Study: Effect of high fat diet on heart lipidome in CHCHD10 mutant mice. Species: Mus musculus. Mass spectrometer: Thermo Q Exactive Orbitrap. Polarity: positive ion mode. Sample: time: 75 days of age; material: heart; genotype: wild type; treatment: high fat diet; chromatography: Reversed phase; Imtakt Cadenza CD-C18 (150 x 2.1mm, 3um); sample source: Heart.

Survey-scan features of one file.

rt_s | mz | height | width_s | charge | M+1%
1213 | 614.553 | 4.9e5 | 7 | - | -
1213 | 389.305 | 3.6e5 | 11 | - | -
1213 | 888.644 | 3.4e5 | 15 | - | -
1214 | 639.495 | 4.6e6 | 11 | 1 | 41
1214 | 617.513 | 2.3e6 | 11 | 1 | 43
1214 | 558.509 | 1.8e6 | 12 | 1 | 45
1214 | 563.464 | 1.7e6 | 8 | 1 | 37
1214 | 655.470 | 1.6e6 | 11 | 1 | 50
1214 | 523.472 | 1.5e6 | 9 | 1 | 42
1214 | 872.717 | 1.1e6 | 9 | 1 | 57
1214 | 819.643 | 1.0e6 | 11 | - | -
1214 | 1108.772 | 9.8e5 | 8 | 1 | 66
1214 | 579.438 | 4.8e5 | 11 | - | -
1214 | 767.541 | 3.1e5 | 13 | - | -
1215 | 794.643 | 3.9e6 | 12 | - | -
1215 | 799.605 | 1.2e6 | 21 | - | -
1215 | 827.661 | 9.8e5 | 13 | - | -
1215 | 702.603 | 4.6e5 | 8 | 1 | 58
1215 | 631.566 | 4.1e5 | 12 | 1 | 37
1216 | 756.632 | 2.8e6 | 11 | 1 | 53
1216 | 700.563 | 1.4e6 | 12 | 1 | 42
1216 | 285.242 | 1.2e6 | 9 | 1 | 22
1216 | 1180.776 | 8.9e5 | 19 | - | -
1216 | 738.623 | 7.0e5 | 9 | 1 | 70
1216 | 361.273 | 6.1e5 | 12 | - | -
1216 | 314.276 | 5.3e5 | 12 | - | -
1216 | 1185.732 | 4.0e5 | 16 | 1 | 72
1216 | 696.576 | 3.8e5 | 4 | - | -
1216 | 769.589 | 3.1e5 | 28 | - | -
1216 | 1182.784 | 3.0e5 | 9 | - | -
1217 | 643.529 | 7.1e6 | 9 | 1 | 44
1217 | 681.485 | 5.6e6 | 11 | 1 | 45
1217 | 549.487 | 3.7e6 | 12 | 1 | 48
1217 | 1171.754 | 3.7e6 | 11 | 1 | 66
1217 | 589.480 | 3.4e6 | 12 | 1 | 40
1217 | 625.519 | 1.3e6 | 12 | 1 | 55
1217 | 605.454 | 1.2e6 | 13 | 1 | 41
1217 | 852.586 | 6.4e5 | 12 | 1 | 61
1217 | 567.498 | 4.8e5 | 11 | - | -
1217 | 902.708 | 4.8e5 | 6 | - | -
1217 | 902.816 | 4.6e5 | 12 | - | -
1217 | 1006.813 | 3.7e5 | 7 | - | -
1217 | 1145.739 | 3.1e5 | 8 | 1 | 46
1218 | 691.526 | 6.7e6 | 18 | 1 | 45
1218 | 830.605 | 6.6e6 | 9 | 1 | 59
1218 | 825.687 | 1.6e6 | 9 | 1 | 47
1218 | 387.289 | 9.9e5 | 11 | 1 | 14
1218 | 923.291 | 7.9e5 | 8 | - | -
1218 | 853.645 | 5.6e5 | 8 | - | -
1218 | 870.621 | 3.8e5 | 9 | - | -
1218 | 341.305 | 3.1e5 | 11 | - | -
1220 | 669.545 | 3.3e6 | 16 | 1 | 48
1220 | 707.501 | 2.9e6 | 19 | 1 | 54
1220 | 736.587 | 1.9e6 | 12 | 1 | 67
1220 | 697.365 | 1.2e6 | 9 | 1 | 31
1220 | 388.342 | 8.4e5 | 157 | - | -
1220 | 757.593 | 5.8e5 | 9 | - | -
1220 | 651.534 | 4.7e5 | 21 | 1 | 60
1220 | 741.543 | 4.4e5 | 7 | - | -
1221 | 922.289 | 6.0e5 | 9 | - | -
1222 | 854.661 | 7.3e5 | 10 | 1 | 73
1222 | 924.288 | 4.4e5 | 13 | - | -
1222 | 664.573 | 4.2e5 | 12 | - | -
1222 | 508.282 | 3.0e5 | 3 | - | -
1223 | 850.667 | 4.7e6 | 14 | 1 | 54
1223 | 798.636 | 2.3e6 | 15 | - | -
1223 | 916.678 | 1.8e6 | 10 | 1 | 65
1223 | 628.537 | 1.1e6 | 13 | 1 | 32
1223 | 803.665 | 8.5e5 | 6 | - | -
1224 | 842.544 | 1.4e6 | 9 | 1 | 59
1224 | 876.683 | 1.1e6 | 13 | 1 | 60
1224 | 770.603 | 1.1e6 | 13 | 1 | 49
1224 | 742.575 | 8.0e5 | 9 | 1 | 50
1224 | 1197.769 | 6.9e5 | 15 | - | -
1224 | 846.648 | 5.4e5 | 10 | - | -
1224 | 905.709 | 5.1e5 | 7 | 1 | 59
1224 | 914.722 | 4.4e5 | 10 | 1 | 71
1224 | 512.313 | 3.5e5 | 6 | - | -
1224 | 782.652 | 2.9e5 | 7 | - | -
1225 | 821.650 | 3.1e6 | 10 | 1 | 35
1225 | 311.258 | 1.4e6 | 13 | 1 | 28
1225 | 818.543 | 1.2e6 | 8 | 1 | 65
1225 | 682.597 | 3.5e5 | 7 | - | -
1227 | 627.534 | 2.8e6 | 12 | - | -
1227 | 848.554 | 8.5e5 | 15 | 1 | 45
1227 | 881.710 | 5.4e5 | 9 | 1 | 81
1227 | 918.685 | 4.8e5 | 9 | - | -
1228 | 712.587 | 5.2e6 | 16 | 1 | 55
1228 | 890.663 | 2.7e6 | 10 | 1 | 53
1228 | 717.541 | 1.2e6 | 14 | 1 | 58
1228 | 672.556 | 6.8e5 | 13 | 1 | 41
1228 | 796.619 | 6.8e5 | 8 | 1 | 51
1228 | 733.515 | 3.6e5 | 9 | - | -
1228 | 1198.774 | 3.2e5 | 9 | - | -
1228 | 385.273 | 3.1e5 | 5 | - | -
1229 | 1181.039 | 7.1e6 | 8 | 1 | 92
1229 | 604.506 | 4.1e6 | 9 | 1 | 42
1229 | 530.530 | 2.1e6 | 10 | 1 | 37
1229 | 1132.093 | 2.0e6 | 8 | 1 | 90
1229 | 264.268 | 9.1e5 | 9 | - | -
1229 | 652.586 | 7.1e5 | 12 | 1 | 58
1229 | 877.803 | 3.8e5 | 6 | - | -
1229 | 695.560 | 3.6e5 | 10 | - | -
1230 | 1154.075 | 6.8e6 | 7 | 1 | 95
1230 | 667.670 | 3.1e6 | 9 | 1 | 46
1230 | 653.655 | 2.9e6 | 9 | 1 | 41
1230 | 624.603 | 1.4e6 | 10 | 1 | 30
1230 | 639.638 | 1.1e6 | 9 | 1 | 36
1230 | 263.237 | 8.5e5 | 10 | 1 | 21
1231 | 593.514 | 4.7e6 | 9 | 1 | 42
1231 | 550.628 | 8.5e5 | 19 | 1 | 46
1231 | 738.579 | 4.8e5 | 9 | - | -
1231 | 518.529 | 3.3e5 | 5 | - | -
1232 | 822.600 | 2.4e6 | 10 | 1 | 72
1232 | 553.390 | 4.1e5 | 20 | - | -
1234 | 678.603 | 2.4e6 | 10 | 1 | 49
1234 | 665.591 | 1.4e6 | 9 | 1 | 35
1234 | 972.735 | 1.2e6 | 8 | 1 | 53
1234 | 994.715 | 6.0e5 | 9 | - | -
1234 | 552.553 | 4.6e5 | 8 | - | -
1234 | 656.582 | 3.9e5 | 12 | - | -
1234 | 646.524 | 3.8e5 | 13 | - | -
1234 | 383.331 | 3.5e5 | 7 | - | -
1234 | 720.648 | 3.2e5 | 9 | - | -
1235 | 726.490 | 9.9e5 | 8 | 1 | 62
1235 | 692.617 | 9.0e5 | 10 | 1 | 32
1235 | 808.658 | 8.6e5 | 11 | - | -
1235 | 709.498 | 6.1e5 | 10 | 1 | 64
1235 | 700.473 | 4.9e5 | 9 | - | -
1235 | 338.341 | 3.4e5 | 6 | - | -
1236 | 1180.091 | 2.1e6 | 7 | 1 | 80
1236 | 826.664 | 2.1e6 | 20 | 1 | 56
1236 | 618.581 | 1.3e6 | 11 | 1 | 46
1236 | 600.571 | 9.5e5 | 9 | 1 | 52
1236 | 703.482 | 3.8e5 | 7 | - | -
1236 | 662.948 | 3.8e5 | 42 | - | -
1236 | 706.633 | 3.8e5 | 5 | - | -
1237 | 624.236 | 3.4e6 | 9 | 1 | 54
1237 | 630.522 | 2.3e6 | 9 | 1 | 50
1237 | 693.686 | 1.6e6 | 7 | 1 | 47
1237 | 679.671 | 1.3e6 | 9 | 1 | 50
1237 | 740.591 | 4.7e5 | 9 | 1 | 50
1237 | 665.655 | 4.0e5 | 5 | - | -
1238 | 744.626 | 3.4e6 | 13 | 1 | 48
1238 | 556.545 | 9.0e5 | 8 | 1 | 50
1238 | 650.618 | 7.0e5 | 8 | 1 | 53
1238 | 698.593 | 6.1e5 | 9 | 1 | 45
1238 | 1184.124 | 5.5e5 | 5 | - | -
1238 | 715.588 | 5.0e5 | 12 | - | -
1239 | 691.526 | 5.0e6 | 9 | 1 | 53
1239 | 946.718 | 4.5e6 | 9 | 1 | 57
1239 | 665.511 | 3.6e6 | 8 | 1 | 47
1239 | 968.699 | 3.2e6 | 8 | 1 | 52
1239 | 707.501 | 1.8e6 | 9 | 1 | 58
1239 | 626.587 | 9.7e5 | 8 | 1 | 37
1239 | 391.284 | 8.1e5 | 187 | - | -
1239 | 682.488 | 6.3e5 | 8 | - | -
1239 | 822.635 | 6.3e5 | 14 | - | -
1239 | 600.520 | 6.1e5 | 12 | - | -
1239 | 365.305 | 5.8e5 | 9 | - | -
1239 | 849.600 | 4.9e5 | 6 | - | -
1239 | 719.544 | 4.8e5 | 13 | - | -
1239 | 846.651 | 4.4e5 | 8 | - | -
1239 | 923.607 | 4.3e5 | 6 | - | -
1239 | 647.551 | 3.6e5 | 15 | - | -
1241 | 644.597 | 1.1e6 | 10 | 1 | 50
1241 | 828.690 | 1.0e6 | 10 | 1 | 59
1241 | 669.543 | 9.9e5 | 14 | - | -
1241 | 726.541 | 8.6e5 | 10 | 1 | 46
1241 | 776.594 | 7.2e5 | 8 | - | -
1241 | 824.555 | 6.5e5 | 9 | - | -
1241 | 928.708 | 5.4e5 | 5 | - | -
1241 | 684.577 | 4.3e5 | 7 | - | -
1241 | 832.619 | 4.1e5 | 7 | - | -
1241 | 814.539 | 3.2e5 | 6 | - | -
1241 | 387.289 | 3.1e5 | 9 | - | -
1242 | 802.572 | 7.2e6 | 9 | 1 | 48
1242 | 800.650 | 5.6e6 | 9 | 1 | 54
1242 | 892.678 | 3.3e6 | 9 | 1 | 45
1242 | 645.544 | 2.6e6 | 16 | - | -
1242 | 828.587 | 2.2e6 | 15 | 1 | 55
1242 | 875.702 | 4.5e5 | 5 | - | -
1243 | 851.638 | 5.4e6 | 9 | 1 | 55
1243 | 854.603 | 2.0e6 | 8 | 1 | 50
1243 | 746.605 | 1.9e6 | 10 | - | -
1243 | 818.547 | 7.3e5 | 6 | - | -
1243 | 920.640 | 6.7e5 | 9 | 1 | 67
1243 | 651.535 | 4.6e5 | 9 | - | -
1243 | 874.699 | 4.3e5 | 8 | - | -
1243 | 918.694 | 3.5e5 | 8 | - | -
1243 | 849.656 | 3.5e5 | 13 | - | -
1244 | 1191.780 | 2.1e6 | 28 | 1 | 73
1244 | 775.669 | 1.9e6 | 9 | 1 | 42
1244 | 738.602 | 1.4e6 | 9 | 1 | 43
1244 | 876.684 | 6.7e5 | 14 | 1 | 86
1244 | 903.654 | 6.0e5 | 7 | 1 | 60
1244 | 872.635 | 4.5e5 | 20 | 1 | 77
1245 | 866.661 | 4.8e6 | 10 | 1 | 50
1246 | 625.518 | 5.0e5 | 10 | - | -
1246 | 363.289 | 4.5e5 | 10 | - | -
